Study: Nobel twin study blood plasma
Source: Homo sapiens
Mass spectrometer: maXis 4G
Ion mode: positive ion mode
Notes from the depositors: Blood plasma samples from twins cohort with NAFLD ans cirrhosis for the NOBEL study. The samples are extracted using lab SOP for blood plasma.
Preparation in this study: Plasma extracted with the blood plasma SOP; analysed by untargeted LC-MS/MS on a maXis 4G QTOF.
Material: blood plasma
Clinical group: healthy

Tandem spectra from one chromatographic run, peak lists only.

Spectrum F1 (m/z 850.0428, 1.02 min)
808.0024 100
850.0493 19
690.3622 16
563.9634 14
523.9602 13
471.9406 13
302.9896 11
809.0122 11
227.0846 11
358.9607 11
247.9338 10
673.3671 10
675.9742 10
357.9554 9
374.0089 9
402.9314 9
247.0007 9
317.9365 9

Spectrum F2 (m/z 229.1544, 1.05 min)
229.1573 100
142.0862 43
143.9586 17
145.9204 17
131.0723 17
137.9653 13
204.9512 13
104.9867 13
124.0782 12
171.0554 12
140.9739 12
152.0748 12
86.0971 12
90.9793 11
116.0747 10
181.0346 10
225.0428 10
85.0294 9

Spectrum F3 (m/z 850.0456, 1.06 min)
808.0064 100
203.0524 11
211.0487 10
248.9152 10
210.0480 8
188.9437 7
283.0450 7
517.8417 7
616.9724 7
442.1316 7
486.2997 7
344.9261 7
516.9418 7
617.5845 7
246.9215 7
687.9642 7
227.0844 7
359.9402 7

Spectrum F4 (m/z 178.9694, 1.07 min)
136.9544 100
84.9604 86
118.9425 70
163.0276 46
102.9698 25
157.9736 24
145.0176 24
155.9749 24
161.0149 24
159.9679 21
95.9735 19
139.9706 17
88.9313 16
142.9961 15
142.9843 14
150.9818 13
154.9665 13
154.0704 12

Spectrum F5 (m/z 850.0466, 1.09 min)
807.9984 100
808.9989 35
850.0468 21
287.8783 12
203.0520 11
280.9787 11
268.9252 11
469.1225 10
601.4909 10
665.0144 10
230.0091 10
392.0762 10
161.0276 10
721.0040 10
636.0353 10
132.0983 9
328.9470 9
411.9336 9

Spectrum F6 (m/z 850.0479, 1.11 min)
807.9963 100
809.0130 50
675.9744 24
319.9276 14
227.0926 11
191.9615 11
296.9690 11
469.9678 10
225.9241 10
385.0208 10
181.0406 9
209.9056 9
660.8847 9
821.0560 9
344.9337 9
595.9148 8
342.9357 8
479.8559 8

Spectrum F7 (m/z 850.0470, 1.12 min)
808.0001 100
809.0124 15
227.0823 9
675.9873 9
410.8910 7
149.9482 6
179.9799 6
186.0847 6
340.9220 6
216.9556 6
231.0491 6
386.0339 6
655.3898 5
257.9954 5
368.7746 5
410.7910 5
203.0543 5
501.0197 5

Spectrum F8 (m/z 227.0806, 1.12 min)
120.0803 100
166.0893 45
121.0846 21
146.9617 18
208.1827 17
113.0968 17
132.0993 14
181.9953 14
196.9458 13
143.9569 12
202.9250 12
227.0815 12
141.9559 11
151.1149 10
164.9798 10
130.0747 9
184.9468 9
86.9747 8

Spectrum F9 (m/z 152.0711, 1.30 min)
152.0722 100
92.0626 11
137.0262 10
123.0228 10
124.0782 9
108.9145 8

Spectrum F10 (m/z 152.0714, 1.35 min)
152.0701 100
110.0612 25
134.9426 16
141.0069 16
134.9865 15
105.0025 15
107.0508 14
93.0348 12
92.0133 11
118.9690 11
97.0065 11
130.0152 10
109.0999 9
95.0060 9
133.9263 8
106.9850 7

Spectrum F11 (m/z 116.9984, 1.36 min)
116.9985 100
107.0242 78
99.0485 60
114.9564 52
112.0119 51
115.0539 42
88.0768 34
115.0280 31
114.9823 25

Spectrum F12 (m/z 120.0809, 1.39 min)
120.0823 100
84.9589 17
118.0867 13
96.0355 9
103.0559 8

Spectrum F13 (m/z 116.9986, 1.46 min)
84.9971 100
116.9977 94

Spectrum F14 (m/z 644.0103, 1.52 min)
644.0112 100
227.0958 28
264.0127 21
531.9755 20
416.4164 16
524.4872 16
340.9095 15
513.3965 15
387.0958 14
457.0677 14
551.2091 14
175.0327 12
205.0955 12
422.4728 12
384.8893 11
497.9150 11
265.9709 11
194.8717 10

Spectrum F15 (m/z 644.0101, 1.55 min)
644.0050 100
539.8575 16
492.9596 15
213.0572 12
564.8943 12
323.0047 12
218.9778 11
300.0016 10
446.7951 9
274.8218 9
356.0099 9
558.8803 9
395.0145 8
573.1431 7
595.2363 7
326.9971 6
456.9597 6

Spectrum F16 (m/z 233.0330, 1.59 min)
84.9603 100
162.9662 34
143.9964 29
163.0272 23
102.9704 23
193.1252 18
125.9841 16
152.0683 16
217.9754 16
173.0828 15
118.9668 15
145.9950 15
181.0397 15
229.0786 15
211.0136 14
144.9951 14
168.9197 13
175.0517 13

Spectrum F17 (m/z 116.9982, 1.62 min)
116.9951 100
85.0324 66
80.9449 59
88.0756 55
94.0852 48
85.0595 36
103.8766 23

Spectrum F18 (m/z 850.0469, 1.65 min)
808.0011 100
808.9790 15
210.9596 11
344.9402 11
299.9271 10
595.9652 10
348.9897 9
688.8239 9
227.0801 8
675.9762 8
671.9415 8
256.9504 8
607.0089 7
249.0684 7
264.9228 7
448.9740 7
235.9751 7
245.9383 7

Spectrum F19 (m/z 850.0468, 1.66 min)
808.0053 100
675.9819 17
522.4747 10
273.9838 9
489.7751 7
517.4976 7
543.9467 7
636.9772 7
693.9955 7
344.9328 7
443.9648 7
741.2917 7
175.0310 7
225.9283 7
584.9587 7
679.0026 7
765.1173 7
235.9768 7

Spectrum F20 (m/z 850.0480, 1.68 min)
807.9967 100
809.0093 20
185.9508 13
675.9811 13
427.7036 11
139.0486 11
211.9262 10
543.9475 10
810.0191 10
299.9319 10
225.9270 10
319.9333 10
339.9425 9
472.9330 9
675.4979 9
216.9524 8
334.0306 8
640.3474 8

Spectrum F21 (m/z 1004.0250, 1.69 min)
943.9934 100
944.9925 44
393.9553 10
533.4706 10
947.0189 10
814.7373 9
167.0642 8
695.9975 8
789.9923 8
814.8047 8
944.5678 8
751.2906 8
194.1186 8
648.8115 7
743.8771 7
669.7758 6
709.0040 6
771.7672 6

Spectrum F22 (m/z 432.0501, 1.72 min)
256.0196 100
258.0110 52
170.0840 14
299.0374 14
158.9571 13
274.9106 13
126.0193 12
260.0098 12
272.1017 12
283.1521 11
372.0134 11
313.2103 10
250.8729 10
362.0393 10
187.9829 10
288.0086 10
307.2419 10
255.0913 9

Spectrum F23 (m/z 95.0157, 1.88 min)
95.0152 100
79.9922 9

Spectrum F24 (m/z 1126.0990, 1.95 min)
188.0708 100
205.0978 78
922.0145 30
146.0593 15
206.0973 13
789.9965 7
118.0653 7
189.0760 7
204.0646 6
132.0763 6
944.0046 5
791.0023 5
123.1550 5
950.8741 5
945.0100 4
203.0577 4
752.3511 4
356.3197 4

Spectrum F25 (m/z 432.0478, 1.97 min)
256.0153 100
258.0116 49
432.0527 19
257.0208 18
260.0067 5
259.0187 4
225.0275 4
170.0614 4
230.0246 4
188.0663 3
362.0273 3
376.7040 3
130.0654 3
158.1250 3
191.9776 3
113.0173 3
340.0554 3
230.0963 3

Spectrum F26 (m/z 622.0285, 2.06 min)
622.0278 100
540.0081 10
205.0967 6
188.0707 4
227.9275 4
245.9317 3
229.9182 3
243.9367 3
393.9687 3
455.9878 3
349.9676 3
477.9904 3
274.9348 2
475.9877 2
351.9561 2
352.9482 2
413.9701 2
247.9323 2

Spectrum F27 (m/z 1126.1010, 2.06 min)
205.0985 100
188.0710 91
922.0103 37
206.1010 17
189.0718 16
923.0046 14
146.0598 8
190.0793 7
144.0782 5
132.0796 4
187.0573 3
691.9525 3
170.0565 3
943.9984 3
677.9816 3
790.9904 3
923.9756 3
881.9082 3

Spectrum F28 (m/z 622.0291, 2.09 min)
622.0285 100
205.0994 10
188.0723 8
540.0024 7
290.9228 4
146.0589 4
455.9887 4
227.9290 3
269.9373 3
393.9702 3
287.9504 3
475.9997 3
331.9500 3
351.9603 3
333.9520 3
228.9097 3
413.9732 3
206.1003 2

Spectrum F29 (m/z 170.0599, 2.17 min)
170.0617 100
105.0339 39
84.9587 24
100.9912 17
109.0617 16
135.0459 16
100.0285 13
107.0855 13
115.0529 12
131.9943 12
133.0520 12
130.0657 11
149.0375 11
110.9741 7

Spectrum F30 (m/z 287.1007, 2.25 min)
287.1025 100
133.9712 14
264.9249 13
217.0691 12
151.0955 12
221.0908 11
157.9352 11
154.9886 10
87.9518 10
285.2760 10
258.2489 9
134.0471 9
194.1292 9
197.0438 9
126.1371 8
105.0687 8
242.0751 8
245.9847 8

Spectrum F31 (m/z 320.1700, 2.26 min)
302.1634 100
303.1645 29
256.1598 27
284.1510 24
113.1166 15
112.1149 15
143.0117 15
164.0920 14
196.9941 14
187.0693 13
111.0789 12
204.0406 12
258.1061 12
218.1229 12
284.0571 12
221.0542 11
247.1455 11
79.0480 11

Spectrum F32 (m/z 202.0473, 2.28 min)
184.0742 100
202.0465 43
156.0831 30
136.9476 25
146.0616 25
159.9618 24
146.0299 19
97.0995 18
115.9857 15
170.0485 15
188.0802 15
149.0097 15
179.0531 15
198.9917 14
128.0498 13
142.0640 13
175.9692 13
195.1262 13

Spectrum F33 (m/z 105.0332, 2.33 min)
105.0332 100
77.0379 15

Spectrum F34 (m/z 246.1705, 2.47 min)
246.1724 100
85.0276 73
187.0993 26
199.0301 11
188.0686 11
136.0751 6
144.1022 6
228.0031 6
194.9775 6
170.0930 5
90.9485 5
158.9781 5
224.0002 5
210.9962 4
197.0944 4
119.0834 4
131.9496 4
131.0880 4

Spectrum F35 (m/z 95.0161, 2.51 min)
95.0163 100
86.5249 11
77.0076 8
91.5418 8

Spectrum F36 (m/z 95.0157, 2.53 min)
95.0168 100
93.0209 11

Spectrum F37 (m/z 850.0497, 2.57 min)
808.0051 100
809.0091 19
807.9066 16
451.9519 15
687.0125 14
330.9849 13
232.9862 13
420.0781 12
233.9880 12
850.0385 12
760.5226 12
256.0149 10
415.3786 10
513.0567 10
667.9780 10
245.9334 10
391.9308 10
456.9739 10

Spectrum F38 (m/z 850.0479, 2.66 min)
808.0016 100
232.9893 23
809.0007 16
850.0419 14
468.0289 13
543.9642 10
278.9807 9
214.9516 9
391.9308 9
299.9216 8
679.0031 8
293.0280 8
161.9983 7
250.9963 7
243.1409 7
275.9956 7
279.9907 7
329.1499 7

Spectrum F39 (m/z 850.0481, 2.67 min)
808.0019 100
232.9844 33
442.9779 20
808.9977 18
675.9891 16
163.0076 16
850.0503 15
319.9333 11
300.0265 11
454.0466 10
472.9945 10
226.1216 9
244.9828 8
435.0280 7
455.0128 7
497.8833 7
666.0787 7
302.9547 7

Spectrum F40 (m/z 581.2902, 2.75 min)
301.0723 100
501.3355 56
581.2885 36
502.3293 24
198.0260 19
484.5119 19
223.1051 17
503.3228 16
197.1128 15
573.0267 15
489.0981 15
357.0115 14
118.0690 14
214.1182 14
184.1708 13
493.1038 13
229.0983 13
498.9032 13

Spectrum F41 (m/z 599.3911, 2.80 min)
599.3920 100
84.0814 19
298.2028 15
121.0917 10
422.0384 9
514.6164 9
465.0209 8
416.1180 8
431.0848 8
554.5536 8
584.9486 8
310.9881 8
477.9806 8
184.1693 7
154.0816 7
330.9669 7
494.9011 7
565.0558 7

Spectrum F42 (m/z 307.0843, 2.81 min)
124.0853 100
123.0798 76
199.0233 53
204.0444 49
148.0512 46
144.1001 45
224.0264 45
184.0032 44
187.0333 42
224.9913 36
234.9366 35
277.0582 34
284.1896 34
120.0409 34
305.2396 32
267.1190 30
137.0238 29
194.1566 29

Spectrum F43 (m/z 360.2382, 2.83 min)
360.2398 100
146.1188 90
301.0773 39
215.1381 18
248.1277 17
170.8037 16
302.9861 14
346.0658 13
99.0445 13
170.1164 13
201.0847 13
232.0286 13
316.1404 12
211.0451 12
344.1264 12
183.0999 11
326.0245 11
315.1177 11

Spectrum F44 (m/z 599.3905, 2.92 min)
599.3901 100
386.2817 23
416.2343 19
216.1287 17
301.0759 16
202.1063 13
86.1009 13
417.2455 13
517.2905 12
383.9392 12
102.0893 12
518.6155 12
400.0818 12
434.1601 11
469.9962 11
484.9512 11
282.0128 11
302.1949 10

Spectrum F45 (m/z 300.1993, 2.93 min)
193.1384 100
300.1997 90
202.1071 46
102.0901 40
123.1155 26
216.1274 16
203.1099 12
159.0676 7
259.0820 7
145.0460 6
81.0716 6
128.1061 5
175.9979 5
135.0097 5
194.1511 4
217.1318 4
144.0640 4
153.0775 4

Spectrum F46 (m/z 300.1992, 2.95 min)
193.1376 100
300.1970 94
102.0894 53
159.0644 48
202.1087 41
216.1212 26
123.1162 25
233.0682 20
276.1100 19
282.0705 19
221.1203 19
244.0820 18
134.9631 17
257.0270 16
203.1193 16
298.2462 16
223.1358 15
115.0362 15

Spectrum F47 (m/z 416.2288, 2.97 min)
416.2268 100
202.1031 46
178.0629 35
145.0426 31
110.0706 28
411.4030 25
179.0706 22
413.7914 22
213.0939 20
260.0107 20
101.0696 19
224.0649 19
258.0196 19
130.8838 18
173.0725 18
83.0595 17
123.1203 17
184.0653 17

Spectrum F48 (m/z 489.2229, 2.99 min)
489.2288 100
257.1373 54
256.0187 28
285.1304 25
110.0714 23
453.2268 22
427.1161 22
212.1152 21
179.0480 19
258.0155 19
188.0749 19
352.1634 19
370.9698 19
146.0674 17
365.4331 17
247.0797 15
392.0901 15
207.0701 14

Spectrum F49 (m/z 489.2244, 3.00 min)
489.2273 100
110.0720 72
285.1331 37
212.1193 31
257.1369 26
286.1359 20
120.0802 14
83.0623 12
478.9465 11
486.4783 10
188.0726 9
303.1359 9
302.7533 8
383.0086 8
287.1441 7
357.9766 7
93.0439 7
145.0144 7

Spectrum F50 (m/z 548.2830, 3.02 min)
548.2844 100
534.7736 26
294.1776 24
151.9758 23
232.9629 20
370.0273 20
504.3028 17
95.0096 17
191.0676 17
221.0154 16
537.0247 16
545.9296 16
298.1468 15
286.1836 15
528.0386 15
181.1047 15
344.9847 15
526.9809 15

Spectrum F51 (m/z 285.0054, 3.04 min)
267.9791 100
265.9814 31
225.9675 29
143.0730 20
223.9716 19
117.0563 15
266.9895 15
268.9833 8
239.0035 8
145.0519 7
285.0084 6
224.9737 6
224.0253 4
158.0848 3
188.0684 3
178.0053 3
268.1288 3
243.1250 2

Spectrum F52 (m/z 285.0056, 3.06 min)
267.9821 100
225.9682 95
266.9805 38
224.9710 28
223.9717 23
143.0718 23
145.0564 18
121.0670 17
182.0187 16
268.9803 15
224.0305 12
203.1217 11
225.0360 11
223.1353 11
255.0949 10
265.1884 10
209.9716 10
270.1062 10

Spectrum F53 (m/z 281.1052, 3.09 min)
222.0338 100
281.1031 70
180.0213 56
224.0293 36
117.0546 16
181.0235 15
182.0172 14
152.0272 13
178.0391 8
143.0719 8
223.0382 7
176.0312 6
245.1196 6
102.0573 6
260.7692 6
85.0625 5
96.9365 5
120.0820 5

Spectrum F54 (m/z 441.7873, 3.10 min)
441.7855 100
299.1402 21
123.1158 13
164.1158 12
86.0985 12
110.0729 11
95.0846 11
223.1334 11
263.0843 10
285.1859 10
355.1940 10
167.0031 10
102.0900 10
106.9906 10
184.0983 10
289.0242 10
407.2206 9
349.0343 9

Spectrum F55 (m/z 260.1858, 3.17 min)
260.1876 100
85.0288 31
99.0835 7
201.1191 5
179.0318 5
199.0928 4
177.0343 4
235.9922 3
120.0789 3
183.1045 3
200.0858 3
168.9904 3
109.0940 3
121.0003 3
137.0610 3
192.9492 2
231.0524 2
95.0865 2

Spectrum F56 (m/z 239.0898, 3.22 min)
239.0911 100
192.1007 16
139.0521 13
178.9588 13
229.0156 12
122.0272 12
163.1126 12
120.0806 11
177.0260 11
153.0146 10
163.0052 10
197.0781 10
207.0126 10
199.1333 10
95.0465 9
149.9293 9
144.0295 9
186.9909 6

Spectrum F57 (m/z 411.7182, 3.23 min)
257.1415 100
110.0715 97
244.1654 67
233.1077 66
285.1323 62
359.1191 62
283.8835 60
344.9760 60
202.1148 59
120.0788 53
316.1503 53
335.0157 53
84.0411 47
179.0650 47
265.9868 47
353.1001 47
390.2205 47
250.0746 46

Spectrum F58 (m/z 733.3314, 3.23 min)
733.3255 100
129.1003 23
84.0460 18
301.1131 18
456.5519 18
709.7933 18
612.9250 18
193.0945 17
375.9839 17
261.1719 15
284.0919 15
609.0963 15
645.3164 15
369.1408 14
460.1856 14
503.8631 14
269.1234 13
574.2875 13

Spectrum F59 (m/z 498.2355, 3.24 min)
120.0800 100
166.0869 43
219.1071 32
103.0515 26
339.2228 25
392.8459 22
163.1092 17
168.0972 16
331.2196 16
415.6918 16
269.1321 16
403.9526 16
167.0877 15
259.0150 15
473.5299 15
333.1635 15
337.2112 15
286.9861 14

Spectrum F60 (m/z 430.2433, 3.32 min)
430.2492 100
216.1239 60
159.0641 26
86.0950 12
123.1151 11
242.1346 11
275.0194 10
269.0066 9
157.0220 8
372.6818 7
373.1025 7
133.1107 7
133.0471 7
259.1365 7
301.9147 7
202.9167 6
216.1615 6
396.1402 6

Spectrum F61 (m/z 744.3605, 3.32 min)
744.3586 100
483.2484 23
618.3055 20
370.8030 18
261.1142 17
345.0253 17
443.7826 17
165.0726 17
651.9586 16
737.6581 16
264.1567 16
443.2318 15
593.0201 15
622.6722 15
403.1305 14
614.1480 14
683.2482 14
354.1490 14

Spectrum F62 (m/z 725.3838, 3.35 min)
725.3856 100
120.0812 16
251.0584 15
301.0644 14
533.1426 13
205.0024 12
622.3330 11
351.1289 11
646.3603 11
552.1542 11
559.7711 11
567.3132 11
591.2612 11
685.8503 11
413.2310 10
515.1175 10
159.0735 10
200.1109 10

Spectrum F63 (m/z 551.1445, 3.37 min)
251.0605 100
269.0693 86
233.0481 71
515.1250 35
313.0584 25
533.1297 25
534.1258 20
239.0947 17
217.0141 17
187.0426 16
295.0450 16
533.1631 15
535.1418 15
225.0787 15
165.0190 14
384.6511 13
439.7475 12
207.0690 12

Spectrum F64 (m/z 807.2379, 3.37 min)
251.0583 100
269.0696 73
233.0472 67
551.1435 67
313.0586 66
533.1318 61
515.1207 49
534.1335 37
471.1335 24
295.0487 19
552.1436 17
207.0681 15
301.0735 12
331.0692 11
314.0625 10
221.0780 10
179.0370 9
531.0952 9

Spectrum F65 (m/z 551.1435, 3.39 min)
515.1251 100
233.0489 76
251.0614 67
269.0714 61
533.1298 56
313.0594 46
516.1252 45
471.1362 43
295.0522 37
534.1353 29
217.0174 18
197.0444 16
295.1559 12
427.1424 11
296.0588 11
532.1048 11
551.1512 10
187.0482 10

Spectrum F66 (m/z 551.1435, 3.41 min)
251.0590 100
269.0701 92
515.1188 72
233.0493 63
533.1384 54
313.0620 30
516.1310 24
187.0427 21
471.1328 20
252.0655 19
279.0810 17
472.1353 15
270.0723 14
223.0623 14
293.1400 14
239.0880 13
534.1477 12
531.0965 12

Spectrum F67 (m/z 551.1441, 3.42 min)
515.1279 100
251.0588 60
233.0494 57
533.1427 55
269.0721 50
313.0592 35
534.1450 25
239.0646 18
535.1395 18
252.0630 17
295.0536 17
425.0536 17
363.2356 16
448.4662 16
295.1396 15
526.9780 15
471.1246 15
507.0020 15

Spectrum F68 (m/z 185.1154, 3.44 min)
185.1142 100
114.9600 15
125.0964 12
126.0469 12
113.9641 10
120.9824 9
139.1113 9
113.9887 9
143.9951 9
115.0787 9
143.9550 8
83.0834 8
123.1139 8
141.9646 7
167.0268 7
150.0073 7
153.9563 7
102.9701 7

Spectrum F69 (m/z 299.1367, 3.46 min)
299.1405 100
164.0389 15
211.1275 13
271.1445 12
91.0574 11
197.1123 11
239.1203 11
122.0265 11
212.1305 10
254.1202 8
105.0708 8
272.1481 7
213.0381 6
243.1488 6
265.1555 6
196.0975 6
135.0795 6
117.0742 5

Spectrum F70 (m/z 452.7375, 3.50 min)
263.1377 100
452.7392 24
254.1624 23
361.1947 19
443.7270 18
264.1449 18
371.2114 17
408.2320 17
370.2100 14
264.1161 14
195.1126 12
321.6715 12
120.0815 12
373.0522 12
165.0905 11
160.0964 11
322.2255 10
322.1748 10

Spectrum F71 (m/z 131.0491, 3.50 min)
86.0975 100
131.0458 45
103.0518 44
98.9730 28
105.9848 26
114.0678 20

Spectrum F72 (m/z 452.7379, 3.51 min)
263.1399 100
370.1961 26
264.1457 19
350.1750 11
443.7323 11
452.7358 11
361.1867 10
120.0809 10
254.1588 7
370.6965 7
361.6917 6
177.1035 5
155.0816 5
209.1371 5
237.1350 5
255.1639 5
322.6767 5
192.1150 5

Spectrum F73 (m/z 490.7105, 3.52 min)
490.7107 100
110.0701 22
434.1704 16
325.0894 9
296.1507 9
435.1779 6
165.0753 5
316.1028 5
482.2051 5
484.1709 4
483.7049 4
334.1311 4
373.1436 4
297.1157 4
311.1526 4
327.1234 4
309.1222 4
394.0656 4

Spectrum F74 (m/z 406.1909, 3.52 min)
287.1989 100
128.1087 47
245.1885 43
192.1918 29
347.1727 19
341.1510 17
210.1159 16
193.9517 15
346.2197 15
100.1055 14
350.0551 14
228.9798 13
350.1566 13
110.9798 13
165.0928 13
292.1302 13
114.0617 12
324.1564 12
